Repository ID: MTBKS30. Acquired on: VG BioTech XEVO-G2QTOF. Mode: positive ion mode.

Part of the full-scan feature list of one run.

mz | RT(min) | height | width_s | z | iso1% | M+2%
375.072 | 3.40 | 3.2e2 | 2 | - | - | -
400.161 | 3.41 | 6.4e2 | 2 | - | - | -
551.126 | 3.41 | 4.5e2 | 1 | - | - | -
558.099 | 3.41 | 3.4e2 | 2 | - | - | -
558.611 | 3.41 | 3.0e2 | 1 | - | - | -
139.039 | 3.41 | 6.9e2 | 1 | 1 | 17 | -
763.106 | 3.41 | 4.6e2 | 1 | 1 | 60 | -
288.016 | 3.41 | 3.8e2 | 2 | - | - | -
337.091 | 3.41 | 3.0e2 | 1 | - | - | -
1114.186 | 3.41 | 3.2e2 | 2 | - | - | -
559.604 | 3.41 | 4.6e2 | 1 | - | - | -
392.039 | 3.41 | 4.3e2 | 1 | - | - | -
375.069 | 3.41 | 3.3e2 | 1 | - | - | -
175.060 | 3.42 | 7.8e2 | 2 | - | - | -
400.155 | 3.42 | 6.2e2 | 3 | - | - | -
709.199 | 3.42 | 3.9e2 | 1 | 1 | 35 | -
111.044 | 3.42 | 3.2e2 | 4 | - | - | -
450.050 | 3.42 | 3.2e2 | 1 | - | - | -
141.958 | 3.42 | 3.0e2 | 1 | - | - | -
165.040 | 3.42 | 3.7e2 | 1 | - | - | -
400.151 | 3.42 | 3.1e2 | 0 | - | - | -
341.140 | 3.43 | 5.0e2 | 1 | - | - | -
470.150 | 3.43 | 4.7e2 | 3 | 2 | 58 | -
145.031 | 3.43 | 3.7e2 | 1 | - | - | -
370.108 | 3.44 | 7.8e2 | 1 | - | - | -
394.064 | 3.44 | 3.8e2 | 1 | - | - | -
730.183 | 3.44 | 3.4e2 | 1 | - | - | -
323.127 | 3.45 | 3.0e2 | 1 | - | - | -
177.054 | 3.45 | 7.6e2 | 3 | - | - | -
182.982 | 3.45 | 3.2e2 | 1 | - | - | -
130.966 | 3.45 | 4.7e2 | 3 | - | - | -
195.064 | 3.45 | 4.2e2 | 1 | - | - | -
449.037 | 3.45 | 3.8e2 | 2 | - | - | -
135.115 | 3.46 | 6.0e2 | 1 | - | - | -
611.154 | 3.46 | 3.2e2 | 1 | - | - | -
430.239 | 3.46 | 3.2e2 | 1 | - | - | -
426.166 | 3.46 | 3.5e2 | 1 | - | - | -
123.080 | 3.47 | 4.4e2 | 1 | - | - | -
186.955 | 3.47 | 4.3e2 | 1 | - | - | -
353.087 | 3.47 | 4.2e2 | 1 | - | - | -
451.160 | 3.47 | 3.9e2 | 1 | - | - | -
182.985 | 3.47 | 3.0e2 | 1 | - | - | -
432.255 | 3.47 | 6.2e2 | 1 | - | - | -
147.118 | 3.47 | 4.0e2 | 2 | - | - | -
440.110 | 3.47 | 3.7e2 | 1 | - | - | -
226.150 | 3.47 | 4.3e2 | 1 | - | - | -
426.159 | 3.47 | 4.0e2 | 1 | - | - | -
161.132 | 3.48 | 7.4e2 | 2 | - | - | -
440.116 | 3.48 | 3.6e2 | 3 | - | - | -
571.185 | 3.48 | 5.4e2 | 2 | - | - | -
209.152 | 3.48 | 5.1e2 | 1 | - | - | -
111.019 | 3.48 | 4.3e2 | 5 | - | - | -
165.129 | 3.48 | 3.6e2 | 2 | - | - | -
135.117 | 3.48 | 5.8e2 | 2 | - | - | -
595.175 | 3.48 | 3.5e2 | 1 | - | - | -
393.056 | 3.49 | 3.1e2 | 1 | - | - | -
154.984 | 3.49 | 2.9e2 | 0 | - | - | -
164.040 | 3.49 | 3.9e2 | 1 | - | - | -
355.107 | 3.49 | 4.3e2 | 1 | - | - | -
163.111 | 3.49 | 5.3e2 | 1 | - | - | -
595.157 | 3.49 | 4.4e2 | 1 | - | - | -
171.991 | 3.49 | 3.5e2 | 1 | - | - | -
186.956 | 3.49 | 3.4e2 | 2 | - | - | -
709.200 | 3.49 | 3.1e2 | 2 | - | - | -
571.179 | 3.49 | 3.0e2 | 1 | 2 | 77 | -
169.976 | 3.50 | 4.3e2 | 1 | - | - | -
595.166 | 3.50 | 5.2e2 | 1 | - | - | -
128.950 | 3.50 | 4.1e2 | 4 | - | - | -
130.965 | 3.50 | 3.9e2 | 1 | - | - | -
355.104 | 3.50 | 7.0e2 | 2 | - | - | -
209.147 | 3.50 | 3.3e2 | 1 | - | - | -
130.007 | 3.51 | 3.3e2 | 3 | - | - | -
163.110 | 3.51 | 3.1e2 | 0 | - | - | -
215.074 | 3.51 | 4.2e2 | 2 | - | - | -
189.123 | 3.52 | 2.9e2 | 2 | - | - | -
571.180 | 3.52 | 3.4e2 | 1 | 2 | 46 | -
237.185 | 3.53 | 6.3e2 | 2 | - | - | -
355.101 | 3.53 | 5.0e2 | 3 | - | - | -
595.171 | 3.53 | 3.4e2 | 1 | - | - | -
197.116 | 3.54 | 4.9e2 | 3 | - | - | -
148.045 | 3.54 | 2.9e2 | 1 | - | - | -
377.067 | 3.55 | 6.1e2 | 1 | - | - | -
182.984 | 3.55 | 3.4e2 | 1 | - | - | -
237.192 | 3.55 | 4.5e2 | 1 | - | - | -
233.081 | 3.55 | 2.9e2 | 1 | - | - | -
128.951 | 3.56 | 4.9e2 | 5 | - | - | -
186.955 | 3.56 | 4.5e2 | 2 | - | - | -
337.093 | 3.57 | 5.1e2 | 1 | - | - | -
169.980 | 3.57 | 3.3e2 | 1 | - | - | -
355.110 | 3.57 | 3.4e2 | 1 | - | - | -
177.054 | 3.58 | 4.1e2 | 1 | - | - | -
571.187 | 3.58 | 3.9e2 | 1 | - | - | -
110.020 | 3.58 | 4.7e2 | 1 | - | - | -
355.115 | 3.58 | 2.9e2 | 1 | - | - | -
337.092 | 3.59 | 3.1e2 | 1 | - | - | -
355.100 | 3.60 | 3.9e2 | 3 | - | - | -
319.117 | 3.60 | 3.9e2 | 2 | - | - | -
224.164 | 3.61 | 6.2e2 | 2 | - | - | -
355.106 | 3.61 | 3.3e2 | 1 | - | - | -
182.984 | 3.61 | 3.2e2 | 2 | - | - | -
236.187 | 3.62 | 3.1e2 | 1 | - | - | -
186.956 | 3.62 | 4.7e2 | 2 | - | - | -
171.992 | 3.63 | 3.5e2 | 4 | - | - | -
199.990 | 3.64 | 3.1e2 | 3 | - | - | -
563.183 | 3.67 | 3.7e2 | 3 | - | - | -
355.100 | 3.67 | 3.4e2 | 2 | - | - | -
935.269 | 3.67 | 2.9e2 | 2 | - | - | -
449.107 | 3.67 | 3.0e2 | 3 | - | - | -
186.953 | 3.68 | 4.2e2 | 1 | - | - | -
563.189 | 3.68 | 4.3e2 | 3 | 2 | 48 | -
369.117 | 3.68 | 7.9e2 | 1 | - | - | -
465.102 | 3.69 | 4.9e2 | 1 | - | - | -
235.180 | 3.69 | 4.0e2 | 1 | - | - | -
186.957 | 3.69 | 3.5e2 | 1 | - | - | -
935.245 | 3.69 | 4.4e2 | 4 | - | - | -
110.021 | 3.69 | 4.9e2 | 2 | - | - | -
219.147 | 3.70 | 3.3e2 | 1 | - | - | -
917.231 | 3.70 | 4.9e2 | 0 | - | - | -
465.116 | 3.70 | 2.9e2 | 1 | - | - | -
407.071 | 3.70 | 3.9e2 | 1 | - | - | -
355.101 | 3.70 | 3.6e2 | 2 | - | - | -
219.150 | 3.71 | 4.9e2 | 2 | - | - | -
369.113 | 3.71 | 7.1e2 | 1 | - | - | -
169.978 | 3.71 | 4.8e2 | 3 | - | - | -
207.139 | 3.71 | 3.2e2 | 2 | - | - | -
130.966 | 3.72 | 5.8e2 | 2 | - | - | -
186.955 | 3.72 | 3.9e2 | 3 | - | - | -
182.985 | 3.72 | 3.1e2 | 2 | - | - | -
526.619 | 3.73 | 3.3e2 | 2 | - | - | -
919.267 | 3.73 | 6.4e2 | 1 | - | - | -
506.100 | 3.73 | 3.2e2 | 1 | - | - | -
171.996 | 3.73 | 3.0e2 | 1 | - | - | -
935.256 | 3.74 | 3.1e2 | 1 | - | - | -
527.615 | 3.74 | 4.0e2 | 1 | - | - | -
186.958 | 3.75 | 3.8e2 | 2 | - | - | -
169.973 | 3.75 | 3.1e2 | 1 | - | - | -
934.269 | 3.76 | 4.4e2 | 1 | - | - | -
186.953 | 3.76 | 3.2e2 | 0 | - | - | -
225.162 | 3.76 | 3.0e2 | 1 | - | - | -
935.245 | 3.76 | 3.2e2 | 0 | - | - | -
933.283 | 3.76 | 5.2e2 | 1 | - | - | -
934.259 | 3.77 | 6.0e2 | 1 | - | - | -
110.020 | 3.77 | 5.8e2 | 1 | - | - | -
128.949 | 3.77 | 4.0e2 | 1 | - | - | -
377.059 | 3.77 | 3.3e2 | 1 | - | - | -
448.107 | 3.78 | 3.2e2 | 1 | - | - | -
933.274 | 3.78 | 4.4e2 | 1 | - | - | -
110.022 | 3.78 | 3.3e2 | 1 | - | - | -
295.098 | 3.79 | 4.1e2 | 1 | - | - | -
182.984 | 3.79 | 3.4e2 | 2 | - | - | -
186.955 | 3.79 | 3.3e2 | 2 | - | - | -
165.055 | 3.79 | 5.0e2 | 3 | - | - | -
932.222 | 3.80 | 4.8e2 | 2 | - | - | -
163.041 | 3.82 | 5.3e2 | 1 | - | - | -
933.272 | 3.82 | 4.5e2 | 1 | - | - | -
917.263 | 3.83 | 7.5e2 | 1 | - | - | -
197.118 | 3.83 | 5.6e2 | 2 | - | - | -
225.173 | 3.84 | 5.1e2 | 1 | - | - | -
186.957 | 3.84 | 4.2e2 | 1 | - | - | -
207.139 | 3.85 | 3.2e2 | 2 | - | - | -
648.229 | 3.85 | 3.1e2 | 1 | - | - | -
446.180 | 3.85 | 4.8e2 | 2 | - | - | -
182.987 | 3.86 | 3.3e2 | 1 | - | - | -
169.977 | 3.86 | 4.6e2 | 1 | - | - | -
285.131 | 3.86 | 3.2e2 | 2 | - | - | -
225.149 | 3.86 | 7.0e2 | 3 | - | - | -
186.957 | 3.87 | 4.3e2 | 1 | - | - | -
171.992 | 3.87 | 3.6e2 | 2 | - | - | -
182.987 | 3.87 | 3.0e2 | 1 | - | - | -
123.081 | 3.89 | 4.0e2 | 3 | - | - | -
632.218 | 3.89 | 5.1e2 | 1 | - | - | -
128.949 | 3.89 | 3.9e2 | 2 | - | - | -
130.008 | 3.89 | 4.4e2 | 5 | - | - | -
343.084 | 3.89 | 3.1e2 | 2 | - | - | -
207.138 | 3.89 | 6.6e2 | 2 | - | - | -
158.002 | 3.90 | 6.7e2 | 2 | - | - | -
460.185 | 3.90 | 4.0e2 | 1 | - | - | -
456.189 | 3.90 | 3.3e2 | 1 | - | - | -
650.208 | 3.90 | 3.3e2 | 1 | - | - | -
304.054 | 3.91 | 6.3e2 | 1 | - | - | -
535.145 | 3.91 | 4.3e2 | 2 | 1 | 35 | -
343.080 | 3.91 | 3.4e2 | 1 | - | - | -
649.221 | 3.91 | 5.0e2 | 1 | - | - | -
301.038 | 3.92 | 4.3e2 | 1 | - | - | -
535.154 | 3.92 | 3.3e2 | 2 | - | - | -
449.110 | 3.92 | 5.1e2 | 2 | 1 | 28 | -
627.177 | 3.92 | 6.7e2 | 3 | 1 | 48 | 26
169.976 | 3.92 | 4.0e2 | 3 | - | - | -
613.176 | 3.93 | 6.0e2 | 1 | - | - | -
514.145 | 3.93 | 3.3e2 | 1 | - | - | -
627.168 | 3.93 | 4.7e2 | 1 | - | - | -
191.145 | 3.93 | 5.3e2 | 2 | - | - | -
917.257 | 3.94 | 2.9e2 | 1 | - | - | -
342.213 | 3.94 | 3.4e2 | 2 | - | - | -
627.191 | 3.94 | 4.0e2 | 1 | - | - | -
224.166 | 3.94 | 3.4e2 | 2 | - | - | -
209.156 | 3.95 | 5.2e2 | 2 | - | - | -
133.101 | 3.95 | 3.8e2 | 3 | - | - | -
163.133 | 3.95 | 7.0e2 | 2 | - | - | -
476.196 | 3.95 | 4.1e2 | 1 | 1 | 45 | -
916.253 | 3.95 | 3.2e2 | 2 | 1 | 52 | -
191.141 | 3.96 | 6.6e2 | 2 | - | - | -
476.189 | 3.96 | 4.6e2 | 1 | - | - | -
342.217 | 3.96 | 3.0e2 | 1 | - | - | -
363.138 | 3.97 | 6.5e2 | 2 | - | - | -
163.038 | 3.98 | 4.9e2 | 1 | - | - | -
169.975 | 3.98 | 2.9e2 | 1 | - | - | -
158.003 | 3.98 | 7.3e2 | 4 | - | - | -
345.156 | 3.98 | 3.9e2 | 1 | - | - | -
433.106 | 3.98 | 3.0e2 | 1 | - | - | -
171.992 | 3.99 | 3.6e2 | 1 | - | - | -
191.142 | 3.99 | 2.9e2 | 2 | - | - | -
582.150 | 4.00 | 4.4e2 | 0 | - | - | -
154.989 | 4.00 | 3.0e2 | 1 | - | - | -
206.080 | 4.00 | 5.2e2 | 2 | - | - | -
836.308 | 4.00 | 3.3e2 | 1 | - | - | -
219.107 | 4.01 | 2.9e2 | 0 | - | - | -
169.976 | 4.01 | 4.6e2 | 2 | - | - | -
155.104 | 4.01 | 2.9e2 | 1 | - | - | -
219.102 | 4.02 | 6.3e2 | 2 | - | - | -
186.955 | 4.02 | 4.7e2 | 3 | - | - | -
206.082 | 4.02 | 3.9e2 | 1 | - | - | -
130.967 | 4.02 | 5.4e2 | 4 | - | - | -
163.038 | 4.03 | 4.6e2 | 3 | - | - | -
836.284 | 4.04 | 4.7e2 | 2 | - | - | -
171.994 | 4.04 | 2.9e2 | 5 | - | - | -
917.154 | 4.04 | 2.9e2 | 1 | - | - | -
128.950 | 4.04 | 5.3e2 | 4 | - | - | -
582.152 | 4.04 | 4.4e2 | 1 | - | - | -
734.121 | 4.04 | 3.2e2 | 2 | - | - | -
112.017 | 4.05 | 4.3e2 | 1 | - | - | -
129.126 | 4.06 | 2.9e2 | 1 | - | - | -
163.036 | 4.06 | 3.0e2 | 1 | - | - | -
183.193 | 4.06 | 2.9e2 | 2 | - | - | -
305.052 | 4.07 | 4.6e2 | 1 | - | - | -
186.959 | 4.07 | 3.3e2 | 1 | - | - | -
171.992 | 4.07 | 3.3e2 | 1 | - | - | -
186.955 | 4.08 | 4.0e2 | 1 | - | - | -
518.014 | 4.08 | 2.9e2 | 2 | - | - | -
503.059 | 4.08 | 5.6e2 | 2 | - | - | -
289.068 | 4.08 | 4.0e2 | 3 | 1 | 14 | -
301.034 | 4.08 | 6.0e2 | 2 | - | - | -
448.106 | 4.09 | 3.5e2 | 1 | - | - | -
467.117 | 4.10 | 3.7e2 | 1 | - | - | -
544.054 | 4.11 | 3.1e2 | 1 | - | - | -
209.153 | 4.11 | 3.8e2 | 2 | - | - | -
110.020 | 4.11 | 5.3e2 | 3 | - | - | -
951.130 | 4.11 | 4.2e2 | 2 | - | - | -
182.985 | 4.11 | 3.6e2 | 4 | - | - | -
191.143 | 4.12 | 4.9e2 | 3 | - | - | -
950.114 | 4.12 | 5.3e2 | 1 | 1 | 41 | 26
285.042 | 4.12 | 5.3e2 | 2 | - | - | -
544.063 | 4.12 | 3.1e2 | 1 | - | - | -
466.113 | 4.13 | 3.4e2 | 1 | - | - | -
899.215 | 4.13 | 6.1e2 | 1 | - | - | -
285.038 | 4.13 | 4.9e2 | 1 | - | - | -
447.092 | 4.14 | 5.9e2 | 3 | - | - | -
950.132 | 4.14 | 3.9e2 | 3 | - | - | -
274.148 | 4.14 | 3.9e2 | 3 | - | - | -
292.155 | 4.15 | 3.1e2 | 1 | - | - | -
274.142 | 4.15 | 3.0e2 | 1 | - | - | -
154.989 | 4.15 | 3.2e2 | 1 | - | - | -
158.002 | 4.16 | 7.6e2 | 10 | - | - | -
163.039 | 4.16 | 3.0e2 | 3 | - | - | -
643.164 | 4.16 | 4.4e2 | 2 | - | - | -
447.086 | 4.16 | 3.2e2 | 2 | - | - | -
643.176 | 4.16 | 4.7e2 | 2 | - | - | -
182.982 | 4.17 | 3.6e2 | 2 | - | - | -
130.008 | 4.17 | 3.5e2 | 5 | - | - | -
821.283 | 4.19 | 3.7e2 | 3 | - | - | -
595.173 | 4.19 | 5.6e2 | 2 | - | - | -
581.210 | 4.19 | 3.1e2 | 1 | - | - | -
315.133 | 4.20 | 5.7e2 | 1 | 1 | 20 | -
835.286 | 4.21 | 6.0e2 | 2 | - | - | -
344.150 | 4.21 | 2.9e2 | 1 | - | - | -
581.202 | 4.21 | 5.5e2 | 2 | - | - | -
303.052 | 4.22 | 4.3e2 | 1 | - | - | -
130.966 | 4.22 | 6.5e2 | 6 | - | - | -
581.207 | 4.23 | 5.9e2 | 1 | - | - | -
835.269 | 4.23 | 4.7e2 | 2 | - | - | -
186.956 | 4.23 | 4.0e2 | 3 | - | - | -
303.048 | 4.24 | 7.3e2 | 1 | 1 | 18 | -
130.005 | 4.24 | 3.1e2 | 3 | - | - | -
163.038 | 4.24 | 4.2e2 | 2 | - | - | -
303.052 | 4.24 | 7.2e2 | 1 | 1 | 18 | -
111.020 | 4.24 | 6.7e2 | 10 | - | - | -
451.113 | 4.24 | 3.1e2 | 1 | - | - | -
414.233 | 4.24 | 3.4e2 | 1 | - | - | -
171.993 | 4.24 | 4.6e2 | 1 | - | - | -
705.227 | 4.24 | 4.1e2 | 1 | 1 | 56 | -
552.111 | 4.25 | 4.6e2 | 3 | - | - | -
705.222 | 4.26 | 3.6e2 | 1 | - | - | -
186.953 | 4.26 | 3.0e2 | 1 | - | - | -
147.931 | 4.26 | 2.9e2 | 1 | - | - | -
705.235 | 4.26 | 5.2e2 | 2 | - | - | -
169.977 | 4.26 | 4.9e2 | 4 | - | - | -
581.202 | 4.26 | 4.9e2 | 1 | - | - | -
112.018 | 4.26 | 3.2e2 | 2 | - | - | -
590.257 | 4.27 | 3.0e2 | 1 | - | - | -
130.008 | 4.27 | 3.0e2 | 3 | - | - | -
287.052 | 4.28 | 3.1e2 | 1 | - | - | -
579.190 | 4.28 | 3.3e2 | 0 | - | - | -
501.206 | 4.28 | 2.9e2 | 2 | - | - | -
287.055 | 4.29 | 3.0e2 | 1 | - | - | -
303.046 | 4.29 | 3.3e2 | 1 | 1 | 18 | -
450.109 | 4.29 | 6.1e2 | 2 | - | - | -
611.163 | 4.29 | 5.8e2 | 2 | - | - | -
371.212 | 4.29 | 3.2e2 | 4 | - | - | -
371.204 | 4.30 | 5.1e2 | 3 | - | - | -
611.173 | 4.30 | 6.3e2 | 2 | - | - | -
255.158 | 4.30 | 4.3e2 | 3 | - | - | -
530.214 | 4.30 | 4.2e2 | 1 | - | - | -
511.196 | 4.30 | 5.3e2 | 1 | - | - | -
501.223 | 4.30 | 3.5e2 | 1 | - | - | -
591.150 | 4.30 | 3.3e2 | 1 | 1 | 44 | -
579.195 | 4.30 | 6.5e2 | 1 | - | - | -
210.158 | 4.30 | 4.5e2 | 1 | - | - | -
530.202 | 4.30 | 4.1e2 | 0 | - | - | -
547.224 | 4.30 | 2.9e2 | 2 | - | - | -
579.182 | 4.30 | 4.7e2 | 1 | 1 | 24 | -
493.188 | 4.30 | 3.0e2 | 3 | - | - | -
501.216 | 4.31 | 5.0e2 | 3 | - | - | -
483.199 | 4.31 | 3.1e2 | 3 | - | - | -
110.021 | 4.31 | 3.7e2 | 1 | - | - | -
579.190 | 4.32 | 5.8e2 | 1 | - | - | -
511.202 | 4.32 | 4.7e2 | 3 | - | - | -
579.201 | 4.32 | 4.0e2 | 2 | - | - | -
655.174 | 4.32 | 3.5e2 | 2 | - | - | -
169.980 | 4.33 | 3.7e2 | 1 | - | - | -
186.957 | 4.34 | 3.0e2 | 1 | - | - | -
483.202 | 4.34 | 4.4e2 | 1 | - | - | -
483.195 | 4.34 | 4.3e2 | 1 | - | - | -
511.193 | 4.34 | 3.8e2 | 2 | - | - | -
163.041 | 4.34 | 3.1e2 | 1 | - | - | -
137.096 | 4.35 | 4.5e2 | 2 | - | - | -
163.040 | 4.36 | 3.6e2 | 1 | - | - | -
182.985 | 4.36 | 3.1e2 | 1 | - | - | -
483.204 | 4.36 | 5.9e2 | 1 | 1 | 38 | -
128.952 | 4.36 | 4.0e2 | 0 | - | - | -
609.157 | 4.37 | 4.0e2 | 1 | - | - | -
405.129 | 4.37 | 4.4e2 | 2 | - | - | -
371.209 | 4.37 | 5.8e2 | 1 | - | - | -
169.978 | 4.37 | 4.4e2 | 3 | - | - | -
186.956 | 4.38 | 4.8e2 | 3 | - | - | -
409.169 | 4.38 | 4.5e2 | 1 | 1 | 31 | 19
450.111 | 4.38 | 3.8e2 | 1 | - | - | -
171.994 | 4.38 | 3.1e2 | 2 | - | - | -
192.146 | 4.39 | 3.9e2 | 3 | - | - | -
581.206 | 4.39 | 7.5e2 | 1 | - | - | -
154.989 | 4.39 | 3.2e2 | 1 | - | - | -
563.200 | 4.39 | 3.4e2 | 2 | - | - | -
581.193 | 4.40 | 5.1e2 | 1 | - | - | -
579.205 | 4.40 | 3.5e2 | 1 | - | - | -
579.194 | 4.40 | 4.7e2 | 3 | - | - | -
141.091 | 4.40 | 4.2e2 | 2 | - | - | -
606.252 | 4.40 | 2.9e2 | 2 | - | - | -
581.208 | 4.42 | 6.3e2 | 1 | - | - | -
130.008 | 4.42 | 4.2e2 | 3 | - | - | -
479.121 | 4.42 | 3.2e2 | 1 | - | - | -
744.743 | 4.42 | 3.0e2 | 1 | - | - | -
744.937 | 4.42 | 4.5e2 | 1 | - | - | -
479.112 | 4.43 | 3.2e2 | 1 | - | - | -
744.538 | 4.44 | 3.2e2 | 1 | - | - | -
479.121 | 4.44 | 3.0e2 | 2 | - | - | -
744.936 | 4.44 | 3.0e2 | 1 | - | - | -
111.021 | 4.45 | 6.3e2 | 2 | - | - | -
744.736 | 4.45 | 3.7e2 | 1 | - | - | -
130.969 | 4.45 | 3.4e2 | 1 | - | - | -
112.018 | 4.45 | 3.8e2 | 1 | - | - | -
130.966 | 4.45 | 5.5e2 | 4 | - | - | -
610.166 | 4.45 | 4.6e2 | 2 | 1 | 50 | -
744.951 | 4.45 | 3.3e2 | 1 | - | - | -
583.219 | 4.46 | 3.2e2 | 1 | - | - | -
449.120 | 4.47 | 4.9e2 | 1 | - | - | -
449.102 | 4.47 | 6.2e2 | 1 | - | - | -
191.141 | 4.47 | 5.1e2 | 1 | - | - | -
583.222 | 4.47 | 5.0e2 | 1 | 1 | 36 | -
606.258 | 4.48 | 4.1e2 | 1 | - | - | -
535.106 | 4.48 | 3.0e2 | 2 | - | - | -
588.256 | 4.48 | 3.5e2 | 2 | 1 | 43 | -
650.218 | 4.49 | 3.0e2 | 1 | - | - | -
128.951 | 4.49 | 4.9e2 | 1 | - | - | -
112.018 | 4.49 | 3.8e2 | 1 | - | - | -
606.269 | 4.50 | 3.4e2 | 1 | - | - | -
631.192 | 4.50 | 3.6e2 | 1 | - | - | -
182.986 | 4.50 | 3.4e2 | 1 | - | - | -
650.217 | 4.50 | 3.5e2 | 1 | - | - | -
130.008 | 4.51 | 4.3e2 | 2 | - | - | -
630.207 | 4.51 | 7.5e2 | 3 | - | - | -
435.116 | 4.51 | 5.2e2 | 2 | - | - | -
449.100 | 4.51 | 3.5e2 | 1 | - | - | -
594.306 | 4.52 | 3.9e2 | 2 | - | - | -
604.264 | 4.52 | 3.0e2 | 1 | - | - | -
416.268 | 4.52 | 5.0e2 | 1 | - | - | -
371.207 | 4.52 | 4.9e2 | 2 | - | - | -
835.295 | 4.53 | 5.0e2 | 1 | - | - | -
149.133 | 4.53 | 3.4e2 | 1 | - | - | -
449.109 | 4.53 | 7.9e2 | 5 | 1 | 23 | -
271.059 | 4.53 | 5.7e2 | 1 | - | - | -
631.205 | 4.54 | 3.5e2 | 3 | - | - | -
